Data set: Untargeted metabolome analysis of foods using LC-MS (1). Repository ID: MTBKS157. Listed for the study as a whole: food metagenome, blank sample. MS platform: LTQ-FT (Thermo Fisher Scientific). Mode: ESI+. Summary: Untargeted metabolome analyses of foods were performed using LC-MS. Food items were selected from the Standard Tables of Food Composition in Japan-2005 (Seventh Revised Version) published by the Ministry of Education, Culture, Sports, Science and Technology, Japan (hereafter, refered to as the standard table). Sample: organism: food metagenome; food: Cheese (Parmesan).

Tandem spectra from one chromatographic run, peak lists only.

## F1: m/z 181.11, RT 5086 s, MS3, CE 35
mass/charge  height
96.976  33
107.030  31
108.987  35
111.038  34
120.996  65
123.067  46
125.137  41
163.156  999

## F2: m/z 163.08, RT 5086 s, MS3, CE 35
mass/charge  height
80.951  239
82.951  35
93.029  293
94.867  240
106.939  899
121.028  999
135.067  700

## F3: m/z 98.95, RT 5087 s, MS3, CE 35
mass/charge  height
71.010  999

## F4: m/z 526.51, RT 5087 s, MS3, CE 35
mass/charge  height
179.122  327
180.965  196
269.251  600
310.211  517
345.265  235
461.109  273
467.532  999
494.706  690

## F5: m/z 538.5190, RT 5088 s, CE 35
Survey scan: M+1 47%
mass/charge  height
520.506  999

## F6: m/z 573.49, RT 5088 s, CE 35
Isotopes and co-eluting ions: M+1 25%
mass/charge  height
299.218  226
300.322  80
327.284  718
328.321  245
355.309  119
356.285  96
383.429  142
384.421  200
411.378  231
412.465  151
439.385  999
440.481  649

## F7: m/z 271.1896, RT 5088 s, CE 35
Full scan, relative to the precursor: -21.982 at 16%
mass/charge  height
98.891  999
211.087  49
217.143  34
235.286  174
253.153  428

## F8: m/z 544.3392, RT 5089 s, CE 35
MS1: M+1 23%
mass/charge  height
184.088  361
483.197  35
526.383  999

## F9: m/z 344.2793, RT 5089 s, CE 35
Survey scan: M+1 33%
mass/charge  height
105.913  556
298.102  40
301.020  51
326.245  999
327.348  123

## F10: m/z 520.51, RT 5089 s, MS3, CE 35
mass/charge  height
190.004  51
256.314  52
264.337  999
282.461  55
502.351  394
503.339  48

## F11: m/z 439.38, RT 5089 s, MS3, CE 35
mass/charge  height
368.813  999

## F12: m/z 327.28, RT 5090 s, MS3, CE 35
mass/charge  height
94.880  255
98.782  61
127.161  182
154.876  999

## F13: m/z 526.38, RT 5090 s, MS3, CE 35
mass/charge  height
180.821  999
339.800  214
467.269  769

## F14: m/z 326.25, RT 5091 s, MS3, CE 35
mass/charge  height
150.605  82
172.131  112
191.388  274
204.085  112
214.072  542
226.010  103
248.355  172
280.315  468
298.011  83
308.430  999

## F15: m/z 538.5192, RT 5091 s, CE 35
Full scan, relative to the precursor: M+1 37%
mass/charge  height
290.692  86
338.177  30
397.256  35
474.963  45
520.394  999
530.101  70

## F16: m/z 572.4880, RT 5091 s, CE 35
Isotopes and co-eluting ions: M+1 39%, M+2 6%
mass/charge  height
299.318  127
327.241  578
328.169  350
355.237  163
356.204  35
383.373  217
384.469  375
411.323  178
412.455  169
417.287  38
439.446  965
440.403  999
555.470  62

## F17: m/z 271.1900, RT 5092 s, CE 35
mass/charge  height
98.959  999
211.192  70
235.216  148
253.086  427
255.932  50

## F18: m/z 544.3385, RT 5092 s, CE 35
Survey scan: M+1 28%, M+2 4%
mass/charge  height
184.128  527
439.455  30
484.131  43
526.493  999

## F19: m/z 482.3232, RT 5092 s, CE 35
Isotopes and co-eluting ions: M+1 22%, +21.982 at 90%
mass/charge  height
184.056  557
411.748  70
464.487  999
465.277  54

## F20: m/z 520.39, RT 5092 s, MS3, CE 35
mass/charge  height
252.286  30
264.376  999
282.418  163
490.709  113
502.536  460

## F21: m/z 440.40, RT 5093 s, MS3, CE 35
mass/charge  height
127.525  701
136.944  380
155.124  588
156.075  434
183.141  777
211.079  999

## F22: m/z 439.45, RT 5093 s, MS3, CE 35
mass/charge  height
155.090  999
183.017  466
229.720  826

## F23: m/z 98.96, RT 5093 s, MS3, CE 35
mass/charge  height
70.777  999

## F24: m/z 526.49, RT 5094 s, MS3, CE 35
mass/charge  height
181.077  465
235.235  241
269.386  209
439.647  216
467.302  999

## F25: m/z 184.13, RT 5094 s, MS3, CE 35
mass/charge  height
71.165  224
85.991  999
124.998  648

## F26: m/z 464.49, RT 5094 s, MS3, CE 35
mass/charge  height
225.400  36
405.346  999

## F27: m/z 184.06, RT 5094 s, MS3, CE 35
mass/charge  height
59.435  475
85.902  999

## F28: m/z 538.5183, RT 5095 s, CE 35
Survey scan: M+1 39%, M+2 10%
mass/charge  height
372.987  35
435.330  37
436.320  36
520.478  999

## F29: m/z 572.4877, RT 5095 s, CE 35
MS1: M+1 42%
mass/charge  height
212.065  32
261.294  36
299.260  193
300.194  66
327.250  739
328.309  393
355.269  155
356.188  73
383.292  411
384.364  263
433.881  34
439.440  934
440.442  999
555.313  164

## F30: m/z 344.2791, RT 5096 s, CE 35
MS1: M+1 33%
mass/charge  height
105.944  381
295.260  30
297.837  78
309.156  43
325.088  83
326.211  999
327.355  336

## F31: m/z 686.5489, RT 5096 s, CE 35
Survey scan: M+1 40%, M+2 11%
mass/charge  height
267.718  236
354.878  312
376.450  275
383.439  340
404.262  262
409.484  281
411.219  231
506.383  221
538.888  252
549.653  491
566.806  250
570.422  283
575.036  221
637.443  999

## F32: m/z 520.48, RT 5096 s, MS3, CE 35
mass/charge  height
252.288  160
264.349  999
490.783  68
501.979  160
502.772  145

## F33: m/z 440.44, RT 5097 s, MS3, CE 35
mass/charge  height
138.220  980
156.125  999
184.005  668
201.173  274
241.972  236
405.271  963

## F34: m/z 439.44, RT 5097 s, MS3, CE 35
mass/charge  height
155.101  366
211.165  999
240.261  475

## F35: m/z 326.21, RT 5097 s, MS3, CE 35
mass/charge  height
96.397  70
132.087  49
137.268  88
239.282  141
242.294  39
249.286  51
252.439  111
263.488  85
271.437  83
280.330  999
284.259  39
297.305  78
308.142  206
309.513  37

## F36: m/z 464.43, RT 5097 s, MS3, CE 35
mass/charge  height
281.456  78
405.338  999

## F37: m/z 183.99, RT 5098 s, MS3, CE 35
mass/charge  height
70.810  160
86.041  999

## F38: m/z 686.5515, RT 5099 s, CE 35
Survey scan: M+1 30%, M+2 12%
mass/charge  height
256.164  332
355.274  686
383.387  411
464.304  189
484.915  361
521.579  346
549.643  999
555.480  374
566.514  342
567.637  410
570.572  449
582.492  280
633.269  164
637.742  222

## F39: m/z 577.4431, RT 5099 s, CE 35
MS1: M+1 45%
mass/charge  height
261.158  73
308.990  71
327.317  284
349.142  501
383.309  234
397.406  100
407.341  79
411.435  210
433.474  299
439.437  780
460.353  110
461.514  999
558.071  54
559.293  319

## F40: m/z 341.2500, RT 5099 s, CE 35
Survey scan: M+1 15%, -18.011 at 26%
mass/charge  height
135.113  42
231.089  48
247.223  81
299.109  39
323.287  999

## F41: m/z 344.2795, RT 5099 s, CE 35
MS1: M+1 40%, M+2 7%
mass/charge  height
105.917  291
189.008  31
269.158  31
295.053  38
313.306  42
326.160  999
327.194  111

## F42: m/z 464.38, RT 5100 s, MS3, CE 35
mass/charge  height
181.193  37
251.566  47
269.376  99
405.373  999
407.988  115

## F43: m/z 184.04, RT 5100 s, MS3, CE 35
mass/charge  height
60.018  143
85.881  999
124.961  582
165.974  142

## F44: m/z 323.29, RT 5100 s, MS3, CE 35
mass/charge  height
168.911  190
175.270  101
183.010  563
197.175  323
199.058  125
222.976  147
225.159  147
239.427  195
245.498  330
247.334  441
253.102  151
281.351  151
295.189  129
305.238  999

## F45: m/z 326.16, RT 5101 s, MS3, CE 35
mass/charge  height
199.282  304
219.418  80
237.058  73
239.205  72
242.252  244
244.311  232
247.035  40
279.728  98
280.413  999
298.130  44
308.360  835

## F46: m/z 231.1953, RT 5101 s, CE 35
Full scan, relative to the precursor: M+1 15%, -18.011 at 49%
mass/charge  height
184.880  39
203.023  73
213.151  999
214.214  50

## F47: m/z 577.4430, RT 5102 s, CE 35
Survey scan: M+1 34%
mass/charge  height
299.137  134
327.334  226
349.050  165
356.752  336
377.357  147
383.094  593
405.443  377
417.384  140
433.342  231
439.525  325
461.414  999
541.011  258
548.419  157
559.218  291

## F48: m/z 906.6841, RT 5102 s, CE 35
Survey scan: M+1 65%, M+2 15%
mass/charge  height
263.976  83
528.995  83
564.626  518
582.346  999
716.512  234
730.497  157
801.001  111
846.822  92
858.006  128
860.428  194
861.662  300
870.271  165
872.456  123
888.729  60

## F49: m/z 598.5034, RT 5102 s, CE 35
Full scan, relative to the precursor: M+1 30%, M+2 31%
mass/charge  height
299.321  580
327.293  485
353.312  98
355.328  428
381.426  501
409.382  850
411.453  219
426.479  85
437.329  539
464.134  91
465.458  999
540.481  69
580.596  188
581.501  365

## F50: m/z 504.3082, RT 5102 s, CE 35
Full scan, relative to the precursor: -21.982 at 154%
mass/charge  height
271.210  37
329.192  34
337.240  32
363.408  878
445.255  33
458.367  40
486.137  999
486.982  52

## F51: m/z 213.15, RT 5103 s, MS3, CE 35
mass/charge  height
111.138  44
163.052  232
181.115  999
184.943  96

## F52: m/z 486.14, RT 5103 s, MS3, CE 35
mass/charge  height
161.323  259
179.320  132
198.045  40
215.086  180
219.469  35
243.480  243
271.212  679
285.529  103
289.277  594
320.918  142
443.440  999
455.358  50
468.542  93

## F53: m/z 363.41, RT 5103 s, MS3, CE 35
mass/charge  height
121.070  135
130.981  283
177.299  70
178.888  210
187.249  141
193.134  100
201.455  65
204.809  82
223.505  88
245.579  250
271.265  999
273.047  70
289.284  606
345.310  111

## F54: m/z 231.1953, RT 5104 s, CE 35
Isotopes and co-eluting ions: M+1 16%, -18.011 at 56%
mass/charge  height
174.944  40
185.128  51
213.183  999
214.136  33

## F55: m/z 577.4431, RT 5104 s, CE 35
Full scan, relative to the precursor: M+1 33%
mass/charge  height
221.217  114
307.230  134
321.204  296
360.901  80
405.395  205
411.122  99
430.497  80
433.479  314
461.465  999
463.366  148
489.910  81
521.526  118
559.127  411
559.754  156

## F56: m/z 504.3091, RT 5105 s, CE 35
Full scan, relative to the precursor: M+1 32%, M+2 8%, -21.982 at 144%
mass/charge  height
227.232  33
363.401  970
368.853  40
443.229  33
486.254  999
495.300  35

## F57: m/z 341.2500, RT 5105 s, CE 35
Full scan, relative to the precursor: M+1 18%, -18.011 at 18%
mass/charge  height
231.284  61
245.220  40
247.176  70
305.261  59
323.262  999

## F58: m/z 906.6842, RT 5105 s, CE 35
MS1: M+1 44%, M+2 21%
mass/charge  height
536.396  36
564.831  617
582.655  999
603.894  60
609.673  120
730.802  71
743.950  73
760.795  38
793.257  100
819.055  31
888.336  270
892.135  117

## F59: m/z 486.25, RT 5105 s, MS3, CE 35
mass/charge  height
176.790  272
180.081  462
193.192  400
203.189  82
206.327  91
261.361  433
271.244  408
289.264  999
443.348  466
468.352  217

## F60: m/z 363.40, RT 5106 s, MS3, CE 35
mass/charge  height
121.145  123
128.978  82
149.126  139
159.082  221
171.225  117
173.180  58
177.150  179
180.936  88
183.133  159
193.073  213
205.260  302
271.329  999
283.199  78
309.874  159

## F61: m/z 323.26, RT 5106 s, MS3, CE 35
mass/charge  height
149.068  212
151.075  123
169.065  172
183.101  628
197.155  221
227.341  108
241.288  174
245.016  177
247.325  277
252.985  171
279.237  110
287.254  435
295.156  183
305.282  999

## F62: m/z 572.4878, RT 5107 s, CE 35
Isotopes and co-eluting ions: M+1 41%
mass/charge  height
299.307  210
327.317  551
355.341  171
383.345  278
411.472  226
439.464  999

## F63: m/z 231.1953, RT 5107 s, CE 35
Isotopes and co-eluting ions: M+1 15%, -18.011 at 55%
mass/charge  height
132.032  46
132.924  34
158.088  85
213.101  999
214.135  120

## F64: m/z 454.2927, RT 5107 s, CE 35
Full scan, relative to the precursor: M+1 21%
mass/charge  height
225.284  42
369.024  39
393.149  48
413.108  34
436.311  999

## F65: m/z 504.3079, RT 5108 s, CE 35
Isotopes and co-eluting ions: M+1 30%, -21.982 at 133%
mass/charge  height
227.126  39
277.039  33
287.270  48
337.345  70
351.253  35
363.445  952
443.344  55
486.189  999

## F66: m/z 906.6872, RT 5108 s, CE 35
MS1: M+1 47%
mass/charge  height
385.364  92
422.349  75
453.890  103
519.251  241
564.518  553
582.667  999
747.588  101
778.433  52
783.796  67
819.516  131
850.827  176
860.355  91
888.703  241
890.407  64

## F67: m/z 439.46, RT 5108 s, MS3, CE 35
mass/charge  height
131.163  769
137.073  280
150.953  119
154.957  416
211.013  999
303.548  98
365.930  269

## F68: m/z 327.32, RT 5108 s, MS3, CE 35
mass/charge  height
94.919  130
98.973  188
126.541  66
136.776  43
154.950  999
294.168  117

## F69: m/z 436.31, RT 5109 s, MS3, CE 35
mass/charge  height
226.779  124
282.328  268
323.828  41
393.169  999
418.649  90

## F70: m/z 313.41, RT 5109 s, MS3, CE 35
mass/charge  height
94.930  450
97.232  279
109.085  495
239.443  561
257.336  999

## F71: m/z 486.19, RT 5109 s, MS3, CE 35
mass/charge  height
261.124  385
271.127  275
443.213  999
444.754  532

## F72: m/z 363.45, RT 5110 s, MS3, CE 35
mass/charge  height
109.388  107
135.142  57
137.190  38
145.200  71
172.977  81
187.045  59
188.786  63
201.179  138
205.200  104
243.375  55
271.436  999
273.519  81
289.398  257
309.305  80

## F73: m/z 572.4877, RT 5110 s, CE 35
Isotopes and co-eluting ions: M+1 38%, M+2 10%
mass/charge  height
299.287  110
327.278  539
355.381  186
383.342  306
411.504  232
439.430  999
555.598  32

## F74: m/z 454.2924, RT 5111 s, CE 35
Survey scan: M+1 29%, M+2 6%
mass/charge  height
393.252  45
436.226  999

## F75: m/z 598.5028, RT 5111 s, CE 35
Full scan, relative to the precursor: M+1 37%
mass/charge  height
299.241  503
327.376  493
355.304  645
361.080  49
381.428  291
383.340  107
409.379  286
411.461  252
437.426  926
465.530  999
492.570  73
524.708  50
579.659  99
581.514  447

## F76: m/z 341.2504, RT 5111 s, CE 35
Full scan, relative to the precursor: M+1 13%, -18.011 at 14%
mass/charge  height
135.042  47
171.070  35
231.200  61
299.330  68
305.248  52
323.284  999

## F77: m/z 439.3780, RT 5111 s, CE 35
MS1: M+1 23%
mass/charge  height
154.967  794
179.084  194
182.939  507
193.143  301
209.066  205
211.036  999
223.008  115
239.193  155
319.247  138
368.882  185
383.172  870
404.984  173
420.959  336
429.838  550

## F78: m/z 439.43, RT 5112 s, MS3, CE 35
mass/charge  height
154.786  999
183.047  184
211.008  804
238.678  844
355.609  112

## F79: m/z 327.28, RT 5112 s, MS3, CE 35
mass/charge  height
94.882  129
99.083  275
109.267  140
155.029  999
229.504  173

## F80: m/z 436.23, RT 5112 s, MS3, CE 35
mass/charge  height
282.465  74
307.240  54
313.368  52
393.206  999
418.296  139

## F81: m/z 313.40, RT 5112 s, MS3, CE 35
mass/charge  height
108.981  361
135.381  208
137.052  825
151.170  210
201.277  240
221.350  418
238.939  930
257.272  999

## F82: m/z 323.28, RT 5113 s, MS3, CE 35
mass/charge  height
148.971  75
168.932  266
181.152  51
183.045  202
195.308  56
197.215  230
227.139  51
245.326  59
247.317  244
253.215  50
281.347  68
287.365  240
295.492  58
305.380  999

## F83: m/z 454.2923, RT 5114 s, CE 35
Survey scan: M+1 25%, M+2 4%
mass/charge  height
313.383  391
393.208  39
436.248  999

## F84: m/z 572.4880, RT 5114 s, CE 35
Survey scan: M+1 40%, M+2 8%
mass/charge  height
299.318  195
327.245  605
355.428  192
383.332  409
411.376  296
439.396  999

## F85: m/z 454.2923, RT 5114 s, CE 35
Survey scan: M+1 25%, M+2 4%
mass/charge  height
313.380  254
314.332  306
436.325  513
437.330  999

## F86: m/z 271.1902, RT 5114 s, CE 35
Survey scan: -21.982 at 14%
mass/charge  height
98.931  277
109.014  192
127.001  999
168.995  53
226.176  32
253.135  634

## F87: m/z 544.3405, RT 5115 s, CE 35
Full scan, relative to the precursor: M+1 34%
mass/charge  height
184.114  514
508.520  96
525.796  52
526.506  999

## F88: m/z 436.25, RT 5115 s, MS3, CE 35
mass/charge  height
393.162  999
418.301  41

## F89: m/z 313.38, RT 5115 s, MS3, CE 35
mass/charge  height
94.915  133
96.978  177
98.026  79
109.042  250
123.021  364
125.036  166
139.242  106
153.267  66
173.106  36
201.463  71
221.210  167
237.198  78
238.924  282
257.377  999

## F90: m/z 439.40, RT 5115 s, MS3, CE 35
mass/charge  height
154.665  999
182.975  710
211.224  404

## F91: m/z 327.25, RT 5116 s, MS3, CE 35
mass/charge  height
95.037  75
99.035  103
126.934  102
155.000  999
168.631  176
